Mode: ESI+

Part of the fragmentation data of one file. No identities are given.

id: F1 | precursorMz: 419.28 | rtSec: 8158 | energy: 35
#Peak m/z | relative abundance
273.30 | 186
274.49 | 179
289.35 | 194
300.37 | 210
302.29 | 195
329.92 | 369
330.94 | 170
342.89 | 210
347.04 | 323
347.95 | 258
351.15 | 180
358.94 | 213
362.59 | 337
374.10 | 408
375.03 | 252
375.84 | 257
376.58 | 328
377.75 | 825
390.93 | 318
391.85 | 193
395.78 | 590
400.88 | 999
END

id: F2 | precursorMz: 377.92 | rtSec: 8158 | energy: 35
#Peak m/z | relative abundance
245.88 | 124
247.21 | 118
265.26 | 135
265.98 | 290
271.90 | 121
288.00 | 148
300.89 | 213
303.95 | 261
305.92 | 223
317.62 | 276
320.98 | 154
322.00 | 999
332.84 | 291
333.99 | 688
334.74 | 218
337.07 | 154
349.96 | 143
354.79 | 146
359.11 | 202
360.23 | 221
368.35 | 126
377.87 | 426
END

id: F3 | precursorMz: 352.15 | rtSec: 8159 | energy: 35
#Peak m/z | relative abundance
235.78 | 139
253.80 | 78
275.93 | 176
277.72 | 149
279.69 | 120
282.13 | 999
287.98 | 101
291.96 | 165
294.06 | 85
307.91 | 210
308.97 | 186
309.84 | 115
311.02 | 256
323.95 | 140
325.81 | 128
328.24 | 144
328.86 | 258
333.86 | 621
337.05 | 154
342.89 | 122
346.83 | 78
351.97 | 403
END

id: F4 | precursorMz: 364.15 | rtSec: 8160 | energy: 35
#Peak m/z | relative abundance
217.91 | 112
244.04 | 112
248.05 | 93
275.88 | 96
287.96 | 124
289.84 | 256
290.97 | 118
291.82 | 136
304.03 | 114
305.13 | 95
306.13 | 598
307.07 | 102
308.02 | 102
318.72 | 182
319.90 | 999
320.92 | 222
323.06 | 130
335.75 | 172
340.85 | 272
345.98 | 446
346.81 | 83
354.83 | 93
END

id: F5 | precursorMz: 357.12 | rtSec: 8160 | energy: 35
#Peak m/z | relative abundance
267.00 | 63
269.03 | 401
270.07 | 76
270.99 | 73
284.92 | 207
285.85 | 206
286.95 | 999
289.02 | 61
292.75 | 66
294.46 | 68
296.97 | 215
298.90 | 59
312.93 | 175
313.92 | 71
315.03 | 99
315.93 | 148
330.66 | 67
333.68 | 166
338.98 | 263
344.90 | 56
354.15 | 55
356.82 | 665
END

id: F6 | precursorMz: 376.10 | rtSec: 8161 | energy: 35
#Peak m/z | relative abundance
248.01 | 277
285.86 | 225
288.03 | 268
302.01 | 325
304.07 | 489
304.84 | 207
312.12 | 234
316.07 | 511
317.13 | 256
318.19 | 245
330.63 | 246
331.92 | 999
332.88 | 378
333.83 | 524
334.66 | 394
347.75 | 238
352.88 | 499
355.16 | 221
357.37 | 281
358.17 | 859
360.26 | 264
375.83 | 969
END

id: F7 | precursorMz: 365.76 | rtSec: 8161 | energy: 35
#Peak m/z | relative abundance
185.00 | 288
186.16 | 203
213.07 | 999
214.15 | 411
245.09 | 419
275.99 | 305
288.22 | 332
289.12 | 599
291.94 | 221
305.05 | 219
305.86 | 286
307.12 | 244
309.05 | 204
320.97 | 466
321.99 | 702
324.13 | 363
337.43 | 313
341.76 | 364
342.67 | 317
347.06 | 781
347.94 | 342
365.90 | 370
END

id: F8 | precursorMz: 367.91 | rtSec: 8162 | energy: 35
#Peak m/z | relative abundance
148.89 | 375
176.91 | 522
250.06 | 282
277.96 | 416
279.77 | 405
294.03 | 393
296.07 | 203
297.24 | 277
298.17 | 192
303.96 | 220
307.72 | 253
311.84 | 356
323.56 | 302
324.67 | 241
326.12 | 663
327.15 | 293
344.93 | 422
349.22 | 564
350.08 | 999
362.63 | 345
365.03 | 199
367.93 | 561
END

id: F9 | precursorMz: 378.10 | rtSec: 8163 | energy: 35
#Peak m/z | relative abundance
245.57 | 128
248.01 | 260
262.08 | 218
265.90 | 232
289.59 | 184
303.96 | 203
305.94 | 219
318.09 | 253
319.61 | 226
321.49 | 397
322.13 | 999
333.05 | 371
334.08 | 768
335.01 | 167
336.90 | 263
349.61 | 215
350.27 | 155
351.85 | 141
354.86 | 222
359.55 | 207
360.23 | 325
377.91 | 885
END

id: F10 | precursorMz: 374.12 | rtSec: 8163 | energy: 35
#Peak m/z | relative abundance
246.17 | 152
257.96 | 189
267.81 | 120
284.08 | 155
285.87 | 147
288.13 | 111
300.04 | 145
301.77 | 352
303.09 | 176
313.72 | 110
315.96 | 188
328.65 | 114
330.00 | 221
331.26 | 166
331.95 | 166
332.96 | 470
346.08 | 125
347.89 | 104
350.76 | 999
356.01 | 497
358.21 | 770
373.72 | 566
END

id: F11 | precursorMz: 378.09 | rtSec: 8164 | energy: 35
#Peak m/z | relative abundance
247.97 | 163
262.08 | 94
265.96 | 271
287.78 | 149
289.63 | 219
305.88 | 88
318.19 | 163
319.34 | 98
320.20 | 93
321.96 | 999
332.82 | 150
333.96 | 839
334.83 | 134
337.14 | 185
350.01 | 160
351.31 | 194
354.24 | 124
354.88 | 161
360.10 | 216
366.52 | 148
372.60 | 95
377.85 | 360
END

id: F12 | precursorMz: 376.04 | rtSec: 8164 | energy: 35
#Peak m/z | relative abundance
247.96 | 238
262.82 | 251
287.84 | 294
301.94 | 351
303.95 | 408
305.02 | 314
316.09 | 433
318.15 | 257
330.84 | 402
331.93 | 968
332.82 | 326
334.04 | 441
334.92 | 397
347.41 | 626
348.10 | 255
352.86 | 838
357.84 | 999
358.96 | 228
363.49 | 206
364.21 | 200
366.89 | 313
375.86 | 902
END

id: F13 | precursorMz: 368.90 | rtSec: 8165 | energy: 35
#Peak m/z | relative abundance
148.86 | 189
249.97 | 210
281.19 | 174
293.90 | 194
294.93 | 168
298.73 | 461
308.11 | 298
310.16 | 334
311.22 | 215
311.98 | 160
312.96 | 216
324.21 | 203
324.87 | 551
327.03 | 859
342.65 | 258
344.81 | 317
345.68 | 369
350.27 | 220
351.04 | 507
358.59 | 187
359.81 | 150
368.87 | 999
END

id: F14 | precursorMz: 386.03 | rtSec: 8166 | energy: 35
#Peak m/z | relative abundance
252.03 | 160
254.90 | 136
257.84 | 139
270.16 | 257
279.90 | 125
295.82 | 174
297.98 | 126
310.33 | 176
314.05 | 188
314.88 | 147
326.13 | 234
329.13 | 381
342.11 | 426
343.19 | 146
344.32 | 124
344.96 | 261
361.86 | 158
362.82 | 238
367.97 | 544
374.28 | 138
376.37 | 243
385.80 | 999
END

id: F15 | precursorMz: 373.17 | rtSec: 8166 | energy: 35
#Peak m/z | relative abundance
128.93 | 56
146.88 | 47
187.17 | 35
212.96 | 33
229.11 | 61
240.91 | 62
259.00 | 61
259.96 | 85
284.94 | 34
298.83 | 31
308.95 | 40
311.03 | 34
328.95 | 51
331.73 | 59
344.86 | 49
349.06 | 41
349.85 | 74
354.97 | 128
357.02 | 999
363.85 | 131
367.02 | 32
372.79 | 227
END

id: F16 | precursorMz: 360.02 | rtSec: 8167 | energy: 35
#Peak m/z | relative abundance
216.22 | 224
243.87 | 553
270.06 | 358
285.81 | 641
287.91 | 625
289.93 | 229
295.97 | 206
299.19 | 338
299.97 | 466
300.93 | 212
302.02 | 246
303.18 | 231
304.14 | 426
315.85 | 881
317.04 | 256
318.26 | 464
319.05 | 329
336.13 | 225
336.81 | 848
341.33 | 390
342.20 | 674
359.74 | 999
END

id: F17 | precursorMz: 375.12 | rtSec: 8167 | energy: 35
#Peak m/z | relative abundance
247.26 | 171
256.92 | 165
285.05 | 260
300.36 | 204
301.12 | 277
302.10 | 221
302.98 | 197
304.22 | 190
315.31 | 321
316.12 | 309
330.88 | 582
332.02 | 339
332.91 | 223
334.09 | 731
347.05 | 235
348.48 | 179
351.62 | 999
356.92 | 635
358.39 | 202
359.17 | 623
363.48 | 187
375.01 | 699
END

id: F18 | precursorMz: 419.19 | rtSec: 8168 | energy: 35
#Peak m/z | relative abundance
272.57 | 210
274.29 | 158
329.03 | 276
329.92 | 217
340.44 | 192
344.40 | 163
346.31 | 297
359.15 | 406
375.06 | 458
375.85 | 198
376.65 | 147
377.82 | 382
380.55 | 214
392.05 | 323
393.15 | 347
394.71 | 169
395.85 | 212
400.91 | 428
404.96 | 253
406.70 | 154
416.21 | 171
418.80 | 999
END

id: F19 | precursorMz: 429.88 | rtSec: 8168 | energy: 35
#Peak m/z | relative abundance
249.89 | 35
301.01 | 38
311.10 | 38
319.06 | 217
341.06 | 531
342.12 | 78
357.09 | 51
358.12 | 140
358.80 | 999
359.80 | 120
369.02 | 30
384.94 | 30
386.21 | 37
386.96 | 31
405.93 | 34
411.19 | 40
412.21 | 55
429.83 | 52
END

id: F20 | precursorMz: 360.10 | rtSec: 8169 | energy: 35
#Peak m/z | relative abundance
233.58 | 200
244.16 | 419
253.96 | 183
261.86 | 184
285.14 | 203
286.00 | 396
287.29 | 172
288.05 | 395
290.00 | 345
299.91 | 439
301.33 | 218
302.04 | 218
304.10 | 261
315.95 | 986
316.79 | 270
317.93 | 452
318.93 | 524
331.70 | 408
336.73 | 999
341.98 | 878
348.23 | 196
359.82 | 872
END

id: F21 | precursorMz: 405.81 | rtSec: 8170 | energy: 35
#Peak m/z | relative abundance
247.14 | 305
248.83 | 306
314.56 | 375
316.05 | 624
332.12 | 517
333.12 | 561
344.86 | 713
346.11 | 369
348.12 | 285
348.93 | 338
360.31 | 274
361.31 | 516
362.19 | 556
363.36 | 559
364.15 | 476
365.02 | 631
378.09 | 366
379.71 | 343
381.83 | 968
387.00 | 999
387.92 | 893
405.88 | 733
END

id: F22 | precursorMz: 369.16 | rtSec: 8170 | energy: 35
#Peak m/z | relative abundance
177.19 | 137
281.03 | 392
282.42 | 270
294.63 | 171
298.96 | 418
299.80 | 113
308.72 | 188
309.91 | 206
324.98 | 413
325.99 | 111
327.29 | 740
328.07 | 200
340.85 | 180
342.73 | 182
344.63 | 281
345.84 | 720
351.01 | 639
358.68 | 185
359.97 | 122
362.97 | 119
363.66 | 267
368.87 | 999
END

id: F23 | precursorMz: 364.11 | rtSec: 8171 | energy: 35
#Peak m/z | relative abundance
273.90 | 123
290.54 | 89
291.87 | 201
293.05 | 78
306.16 | 185
307.75 | 93
308.87 | 99
310.00 | 107
318.79 | 533
319.76 | 999
320.81 | 200
321.88 | 79
336.85 | 200
337.66 | 245
338.80 | 150
339.99 | 89
346.22 | 138
348.97 | 104
352.13 | 79
353.87 | 127
355.10 | 288
355.96 | 119
END

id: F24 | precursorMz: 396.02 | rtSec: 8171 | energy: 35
#Peak m/z | relative abundance
242.44 | 223
305.52 | 251
321.73 | 526
323.68 | 272
332.24 | 318
336.14 | 202
337.94 | 219
339.08 | 412
350.65 | 199
351.83 | 480
352.84 | 375
353.75 | 329
367.93 | 250
369.09 | 386
369.79 | 398
370.64 | 337
377.30 | 341
377.99 | 517
386.25 | 999
386.91 | 550
392.91 | 230
395.85 | 575
END

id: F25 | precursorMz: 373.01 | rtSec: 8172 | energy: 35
#Peak m/z | relative abundance
184.95 | 154
212.96 | 437
214.03 | 143
284.07 | 135
288.27 | 172
298.90 | 143
302.21 | 234
304.02 | 110
313.97 | 135
316.95 | 117
328.15 | 217
328.86 | 232
346.75 | 150
347.77 | 151
349.83 | 176
354.23 | 141
355.06 | 236
356.08 | 402
361.34 | 125
363.06 | 999
363.96 | 366
372.72 | 621
END

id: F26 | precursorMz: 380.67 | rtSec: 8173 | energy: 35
#Peak m/z | relative abundance
289.78 | 509
291.77 | 504
305.98 | 475
307.89 | 365
316.09 | 294
319.95 | 290
322.94 | 426
323.92 | 486
335.89 | 854
336.96 | 829
338.86 | 797
351.69 | 468
352.82 | 467
353.87 | 294
354.79 | 536
356.82 | 900
361.92 | 999
362.75 | 432
364.92 | 328
370.66 | 725
371.48 | 908
380.79 | 577
END

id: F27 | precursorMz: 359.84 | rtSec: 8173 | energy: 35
#Peak m/z | relative abundance
157.97 | 399
175.17 | 501
245.05 | 333
271.14 | 754
287.04 | 333
287.95 | 512
289.03 | 873
299.00 | 412
300.16 | 503
315.24 | 734
316.00 | 665
317.09 | 373
317.99 | 355
331.01 | 389
333.77 | 551
336.89 | 399
338.97 | 449
341.14 | 985
342.09 | 651
350.08 | 715
356.88 | 348
360.02 | 999
END

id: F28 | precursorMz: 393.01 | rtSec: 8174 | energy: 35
#Peak m/z | relative abundance
149.03 | 482
149.96 | 298
278.45 | 318
302.86 | 928
304.06 | 322
319.14 | 516
320.28 | 400
321.19 | 788
322.07 | 355
334.83 | 451
336.14 | 875
347.92 | 636
349.04 | 609
349.92 | 515
351.92 | 318
366.72 | 714
367.77 | 477
369.78 | 431
374.48 | 999
383.09 | 434
383.84 | 861
393.03 | 885
END

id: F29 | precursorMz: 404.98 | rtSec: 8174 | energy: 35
#Peak m/z | relative abundance
275.88 | 239
288.23 | 469
289.18 | 999
314.74 | 243
315.99 | 159
320.30 | 158
331.97 | 224
332.95 | 204
342.11 | 158
343.49 | 142
344.18 | 173
347.01 | 160
360.12 | 331
361.05 | 248
362.94 | 215
378.73 | 162
386.43 | 553
387.15 | 225
393.15 | 179
395.13 | 433
395.94 | 312
404.89 | 434
END

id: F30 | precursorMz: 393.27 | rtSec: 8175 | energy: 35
#Peak m/z | relative abundance
262.82 | 235
302.87 | 707
318.98 | 420
320.13 | 310
320.86 | 357
321.84 | 258
322.82 | 266
334.93 | 290
335.96 | 210
336.89 | 662
348.96 | 445
349.93 | 538
351.89 | 612
364.71 | 469
365.94 | 284
366.76 | 421
367.85 | 448
369.88 | 404
374.97 | 897
376.11 | 224
384.03 | 706
392.89 | 999
END
